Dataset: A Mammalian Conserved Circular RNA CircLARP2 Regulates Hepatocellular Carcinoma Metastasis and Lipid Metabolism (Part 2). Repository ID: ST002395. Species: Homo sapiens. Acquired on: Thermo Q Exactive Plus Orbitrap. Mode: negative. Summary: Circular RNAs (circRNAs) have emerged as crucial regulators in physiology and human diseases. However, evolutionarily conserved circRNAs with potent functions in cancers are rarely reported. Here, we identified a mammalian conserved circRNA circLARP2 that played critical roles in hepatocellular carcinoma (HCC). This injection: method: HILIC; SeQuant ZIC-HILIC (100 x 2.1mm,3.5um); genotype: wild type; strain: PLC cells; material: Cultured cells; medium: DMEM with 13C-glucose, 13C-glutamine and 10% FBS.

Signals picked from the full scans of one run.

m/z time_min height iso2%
273.943 0.61 7.0e5 -
206.011 0.61 6.9e5 -
172.041 0.61 6.7e5 -
347.096 0.61 6.7e5 -
246.977 0.61 6.6e5 -
473.849 0.61 6.6e5 -
304.936 0.61 6.2e5 -
104.063 0.61 6.1e5 -
214.048 0.61 6.1e5 -
350.914 0.61 5.9e5 -
138.860 0.61 5.9e5 -
243.042 0.61 5.8e5 -
474.061 0.61 5.5e5 -
245.043 0.61 5.4e5 -
275.940 0.61 5.3e5 -
132.068 0.61 5.2e5 -
227.984 0.61 5.1e5 -
292.956 0.61 5.1e5 -
231.997 0.61 4.7e5 -
245.090 0.61 4.7e5 -
210.015 0.61 4.3e5 -
289.955 0.61 4.3e5 -
314.095 0.61 4.1e5 -
415.890 0.61 4.1e5 -
285.942 0.61 4.1e5 -
472.028 0.61 4.0e5 -
239.017 0.61 3.9e5 -
422.850 0.61 3.8e5 -
248.053 0.61 3.8e5 -
333.898 0.61 3.7e5 -
226.002 0.61 3.6e5 -
285.952 0.61 3.4e5 -
355.935 0.61 3.3e5 -
205.008 0.61 3.2e5 -
170.034 0.61 3.2e5 -
122.985 0.61 3.2e5 -
191.995 0.61 3.1e5 -
531.984 0.61 3.0e5 -
248.974 0.61 3.0e5 -
211.971 0.61 2.6e5 -
474.025 0.61 2.5e5 -
287.949 0.61 2.4e5 -
345.090 0.61 2.4e5 -
129.039 0.61 2.3e5 -
394.028 0.61 2.3e5 -
191.011 0.61 2.2e5 -
367.072 0.61 2.1e5 -
242.981 0.61 1.7e5 -
452.079 0.61 1.0e6 -
174.839 0.61 7.6e5 -
108.902 0.61 6.8e5 -
130.042 0.61 6.8e5 -
325.114 0.61 6.1e5 -
102.056 0.61 5.3e5 -
251.063 0.61 5.1e5 -
110.899 0.61 5.0e5 -
183.963 0.61 4.8e5 -
217.058 0.61 4.4e5 -
206.001 0.61 4.2e5 -
130.062 0.61 3.7e5 -
154.027 0.61 3.1e5 -
208.008 0.61 2.8e5 -
435.044 0.61 2.8e5 -
335.950 0.61 2.7e5 -
176.836 0.61 2.6e5 -
323.108 0.61 2.5e5 -
355.119 0.61 2.1e5 -
437.041 0.61 2.1e5 -
245.990 0.61 2.0e5 -
171.027 0.61 1.6e5 -
262.079 0.62 8.9e5 41
170.024 0.62 5.1e5 -
118.051 0.62 4.6e5 -
258.056 0.62 4.0e5 -
160.061 0.62 3.2e5 -
184.038 0.62 3.2e5 -
252.067 0.62 3.1e5 -
201.071 0.62 3.1e5 -
202.802 0.62 3.0e5 -
425.081 0.62 2.8e5 -
165.040 0.62 2.6e5 -
250.060 0.62 1.9e5 -
185.022 0.62 9.2e5 -
139.043 0.62 7.7e5 -
266.083 0.62 4.7e5 -
195.051 0.62 4.2e5 -
139.984 0.62 2.6e5 -
730.094 0.62 2.6e5 -
141.019 0.62 2.2e5 -
221.053 0.62 2.1e5 -
547.077 0.62 2.0e5 -
451.076 0.62 1.9e5 -
197.022 0.62 1.6e5 -
164.038 0.62 1.6e5 -
308.098 0.62 4.9e5 -
170.057 0.62 2.5e5 -
531.103 0.62 1.6e5 -
428.090 0.63 6.4e5 -
429.094 0.63 5.6e5 -
258.066 0.63 3.5e5 -
